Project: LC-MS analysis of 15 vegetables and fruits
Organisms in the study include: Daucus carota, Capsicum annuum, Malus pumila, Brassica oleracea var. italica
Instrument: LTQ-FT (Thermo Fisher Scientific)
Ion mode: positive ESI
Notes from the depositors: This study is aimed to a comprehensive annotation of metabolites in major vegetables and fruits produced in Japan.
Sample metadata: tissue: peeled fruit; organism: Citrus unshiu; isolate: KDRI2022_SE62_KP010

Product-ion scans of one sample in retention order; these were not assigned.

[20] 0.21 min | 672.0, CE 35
581.8 (39), 584.5 (39), 597.5 (45), 598.6 (100), 634.9 (50), 643.8 (83), 645.1 (53), 648.0 (67), 654.5 (37), 656.7 (43), 657.7 (61), 659.7 (40), 664.1 (36), 667.1 (41)

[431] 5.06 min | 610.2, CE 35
221.1 (9), 267.1 (34), 281.2 (14), 283.7 (7), 304.5 (5), 355.1 (100), 373.2 (8), 495.7 (6), 528.9 (6), 579.5 (7), 584.8 (5), 592.2 (69), 593.4 (11), 600.9 (6)

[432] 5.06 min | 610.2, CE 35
267.1 (31), 281.0 (13), 303.2 (100), 355.1 (79), 356.1 (55), 373.4 (11), 374.4 (8), 465.0 (23), 579.6 (18), 587.8 (9), 593.2 (45), 594.4 (15), 595.9 (9), 610.5 (12)

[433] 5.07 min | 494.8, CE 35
176.9 (10), 333.1 (16), 374.3 (9), 404.8 (9), 407.4 (8), 435.1 (18), 437.3 (10), 451.3 (26), 453.8 (100), 465.4 (28), 471.5 (14), 473.2 (8), 476.6 (16), 481.8 (9)

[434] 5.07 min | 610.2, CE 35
280.8 (22), 303.1 (82), 304.2 (100), 348.3 (10), 355.1 (18), 357.1 (68), 376.3 (9), 465.0 (12), 466.1 (46), 567.1 (16), 580.6 (9), 594.7 (28), 595.3 (10), 599.8 (16)

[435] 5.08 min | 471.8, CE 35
292.6 (42), 387.2 (46), 408.4 (30), 409.3 (29), 412.3 (30), 425.3 (100), 426.2 (29), 430.1 (77), 435.4 (30), 453.1 (50), 454.0 (27), 460.5 (53), 465.9 (43), 471.9 (40)

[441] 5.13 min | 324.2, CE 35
212.1 (4), 268.2 (100)

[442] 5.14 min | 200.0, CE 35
158.8 (100)

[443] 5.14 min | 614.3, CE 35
255.2 (19), 306.4 (31), 307.6 (27), 350.4 (53), 381.1 (25), 415.3 (23), 444.9 (53), 534.0 (19), 570.0 (33), 571.2 (36), 572.7 (22), 593.1 (100), 597.3 (58), 606.1 (26)

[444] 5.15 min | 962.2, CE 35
949.9 (100)

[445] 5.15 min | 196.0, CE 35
108.8 (2), 137.7 (7), 139.0 (12), 150.2 (4), 151.9 (6), 154.9 (100), 166.1 (3), 167.9 (9), 172.8 (3), 178.1 (23)

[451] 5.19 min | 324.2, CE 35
212.1 (3), 268.1 (100)

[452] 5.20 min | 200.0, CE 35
158.8 (100), 176.7 (2), 182.0 (4)

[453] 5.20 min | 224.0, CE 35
177.9 (8), 179.8 (2), 182.8 (100), 196.1 (8), 200.9 (6), 206.1 (19), 207.0 (6), 208.1 (12)

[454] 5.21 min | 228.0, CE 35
186.9 (100), 209.1 (2), 210.0 (7)

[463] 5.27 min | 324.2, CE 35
212.0 (4), 268.1 (100)

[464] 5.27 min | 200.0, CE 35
158.9 (100), 182.0 (3)

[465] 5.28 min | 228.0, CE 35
186.8 (100), 209.1 (3), 210.1 (5)

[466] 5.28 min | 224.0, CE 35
178.0 (7), 182.8 (100), 196.1 (6), 200.9 (7), 206.0 (15), 207.1 (9), 207.9 (5)

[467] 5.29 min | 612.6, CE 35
210.4 (25), 251.2 (21), 303.2 (21), 355.3 (22), 358.3 (24), 371.4 (32), 549.0 (33), 551.7 (100), 567.4 (25), 576.5 (27), 577.2 (47), 591.8 (25), 594.9 (66), 595.8 (56)

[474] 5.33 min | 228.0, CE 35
186.8 (100), 210.1 (4)

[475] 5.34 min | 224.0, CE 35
164.1 (4), 167.1 (2), 178.1 (4), 182.8 (100), 196.0 (9), 200.8 (5), 205.8 (20), 206.9 (8), 207.9 (9), 210.0 (2)

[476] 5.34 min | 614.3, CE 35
177.1 (31), 280.3 (42), 285.2 (43), 332.5 (34), 415.1 (30), 457.1 (23), 462.7 (34), 572.8 (85), 582.9 (27), 596.5 (100), 597.3 (88), 598.1 (63), 602.3 (55), 606.4 (92)

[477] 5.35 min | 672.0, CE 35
204.9 (17), 235.5 (100), 237.3 (12), 272.1 (12), 288.5 (19), 367.2 (31), 539.0 (32), 584.7 (25), 598.1 (20), 648.5 (28), 654.1 (28), 657.3 (45)

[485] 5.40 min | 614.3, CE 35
281.2 (15), 306.4 (19), 381.3 (36), 471.6 (45), 483.4 (31), 506.7 (18), 512.9 (41), 537.2 (12), 541.8 (16), 555.2 (40), 570.3 (33), 585.5 (25), 595.9 (100), 605.2 (14)

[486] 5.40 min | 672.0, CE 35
322.3 (75), 323.0 (14), 324.3 (32), 444.3 (100), 499.8 (25), 566.8 (73), 584.3 (16), 625.9 (25), 629.4 (26), 630.6 (91), 635.2 (60), 649.1 (27), 663.5 (61)

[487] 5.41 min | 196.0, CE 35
89.0 (3), 122.9 (2), 138.0 (14), 139.0 (18), 150.0 (5), 151.9 (5), 152.9 (4), 154.8 (100), 166.0 (2), 167.9 (6), 172.7 (3), 175.4 (4), 178.0 (19), 184.1 (3)

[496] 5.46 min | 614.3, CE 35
280.9 (86), 284.5 (61), 310.8 (39), 380.7 (24), 568.0 (21), 572.8 (89), 586.9 (12), 596.6 (100), 597.7 (13)

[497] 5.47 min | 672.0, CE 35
325.3 (63), 524.3 (81), 556.8 (49), 569.1 (68), 584.8 (35), 607.6 (74), 627.4 (49), 640.7 (64), 648.5 (94), 650.9 (50), 653.5 (93), 654.2 (37), 662.8 (100), 671.9 (89)

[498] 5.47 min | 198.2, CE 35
68.8 (42), 80.9 (42), 83.0 (100), 92.9 (29), 95.0 (46), 97.0 (100), 100.0 (30), 107.0 (43), 111.0 (39), 113.9 (30), 121.0 (55), 125.0 (20), 128.0 (24), 180.1 (27)

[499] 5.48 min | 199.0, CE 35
68.9 (54), 78.9 (31), 80.9 (63), 82.9 (95), 92.8 (48), 94.9 (51), 97.0 (100), 100.0 (40), 107.0 (55), 110.9 (45), 120.9 (43), 125.0 (32), 158.0 (72), 180.8 (97)

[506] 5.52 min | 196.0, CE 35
89.9 (3), 94.9 (3), 126.0 (3), 137.9 (24), 139.0 (30), 150.0 (6), 152.0 (4), 154.2 (5), 154.9 (100), 168.0 (7), 172.9 (3), 175.5 (6), 178.0 (19), 184.5 (2)

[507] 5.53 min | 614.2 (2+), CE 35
307.6 (44), 415.4 (37), 437.2 (37), 514.9 (38), 537.7 (37), 564.0 (45), 570.1 (60), 592.5 (60), 593.2 (73), 596.1 (100), 597.3 (63), 611.1 (44), 851.4 (48), 1163.2 (52)

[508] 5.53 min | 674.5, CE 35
225.2 (12), 377.2 (4), 516.0 (10), 610.1 (16), 616.1 (20), 627.8 (6), 637.6 (35), 638.8 (14), 656.4 (100)

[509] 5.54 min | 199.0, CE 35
68.9 (36), 80.9 (50), 82.9 (100), 92.9 (42), 94.9 (45), 97.0 (82), 99.9 (24), 107.0 (44), 110.8 (56), 114.0 (34), 121.0 (41), 128.0 (26), 158.0 (84), 181.0 (72)

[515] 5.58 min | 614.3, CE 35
265.4 (7), 299.4 (17), 342.0 (25), 526.3 (29), 534.8 (7), 569.1 (36), 572.8 (63), 573.7 (23), 587.3 (24), 591.0 (51), 593.3 (48), 595.9 (100), 597.4 (64)

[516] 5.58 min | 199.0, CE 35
68.8 (53), 80.9 (52), 82.9 (100), 92.9 (48), 95.0 (47), 96.9 (89), 99.9 (41), 107.0 (60), 110.9 (45), 113.9 (33), 120.9 (55), 125.0 (30), 158.0 (68), 181.0 (75)

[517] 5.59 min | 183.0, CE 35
123.0 (2), 141.8 (100), 165.0 (5)

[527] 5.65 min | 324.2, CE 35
212.1 (4), 268.2 (100)

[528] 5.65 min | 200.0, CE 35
158.8 (100), 182.1 (3)

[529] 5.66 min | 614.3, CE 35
265.1 (15), 297.0 (10), 411.1 (13), 413.2 (27), 455.3 (24), 467.6 (34), 486.1 (28), 532.0 (21), 550.1 (18), 588.4 (32), 590.9 (12), 596.2 (22), 597.0 (100), 601.9 (73)

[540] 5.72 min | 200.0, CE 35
158.8 (100), 182.1 (3)

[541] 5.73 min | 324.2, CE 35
212.1 (3), 268.1 (100)

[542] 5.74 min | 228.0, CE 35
186.9 (100), 210.1 (5)

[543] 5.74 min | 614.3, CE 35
265.0 (28), 279.2 (32), 305.5 (49), 381.3 (44), 473.4 (41), 558.3 (33), 567.8 (64), 572.8 (42), 582.8 (73), 587.6 (50), 595.4 (100), 596.5 (40), 597.5 (59), 599.9 (99)

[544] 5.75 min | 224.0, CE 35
164.0 (4), 178.0 (8), 180.0 (3), 182.9 (100), 196.0 (6), 200.7 (11), 206.0 (15), 207.1 (14), 208.1 (17)

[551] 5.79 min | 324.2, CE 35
212.1 (3), 268.1 (100)

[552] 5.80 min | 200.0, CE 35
158.9 (100), 176.7 (2), 181.9 (3)

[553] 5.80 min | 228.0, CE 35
186.9 (100), 200.0 (3), 210.1 (4)

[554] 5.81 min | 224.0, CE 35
178.1 (5), 182.9 (100), 194.2 (2), 195.3 (3), 196.1 (5), 200.9 (9), 205.1 (2), 206.0 (15), 207.0 (17), 208.0 (15)

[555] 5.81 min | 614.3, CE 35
204.8 (25), 301.1 (26), 361.2 (28), 429.4 (67), 511.5 (77), 521.4 (61), 534.1 (44), 541.6 (38), 559.6 (66), 568.2 (23), 576.0 (90), 589.0 (100), 595.7 (67), 596.9 (95)

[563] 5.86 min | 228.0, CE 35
186.8 (100), 209.1 (3), 210.0 (4)

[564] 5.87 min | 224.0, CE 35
150.1 (2), 152.0 (2), 153.1 (2), 163.8 (3), 176.3 (2), 178.0 (7), 179.6 (3), 180.2 (2), 182.9 (100), 196.1 (6), 200.8 (8), 206.1 (20), 207.0 (14), 208.0 (11)

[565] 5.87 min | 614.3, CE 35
281.3 (61), 297.0 (26), 307.3 (48), 309.3 (100), 357.1 (46), 381.1 (23), 440.5 (35), 502.5 (15), 526.7 (31), 540.5 (62), 567.6 (23), 571.1 (37), 594.9 (14), 596.9 (90)

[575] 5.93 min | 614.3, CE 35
283.6 (60), 372.3 (74), 494.8 (100), 501.0 (49), 535.9 (99), 539.5 (44), 566.8 (65), 568.2 (55), 569.9 (39), 578.2 (79), 593.8 (70), 595.8 (97), 597.1 (37), 614.3 (32)

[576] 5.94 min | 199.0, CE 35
68.9 (50), 80.8 (44), 82.9 (91), 93.0 (39), 95.0 (42), 96.9 (100), 100.0 (41), 106.9 (65), 110.9 (43), 114.1 (25), 121.0 (45), 124.9 (27), 157.8 (75), 181.0 (81)

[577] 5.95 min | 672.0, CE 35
442.4 (17), 567.6 (12), 608.8 (100), 635.8 (15), 654.0 (28), 662.8 (27), 671.9 (16)

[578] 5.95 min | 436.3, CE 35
148.9 (3), 260.4 (3), 391.0 (100), 409.5 (3)

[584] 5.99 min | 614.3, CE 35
176.7 (39), 272.2 (42), 331.1 (29), 333.6 (42), 456.1 (22), 493.0 (32), 543.8 (38), 561.5 (17), 573.1 (33), 590.9 (52), 595.1 (27), 596.4 (100), 597.2 (23), 609.1 (50)

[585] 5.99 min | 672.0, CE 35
506.8 (16), 527.1 (42), 587.2 (91), 613.6 (8), 630.6 (100), 653.8 (54), 654.5 (20), 658.7 (22)
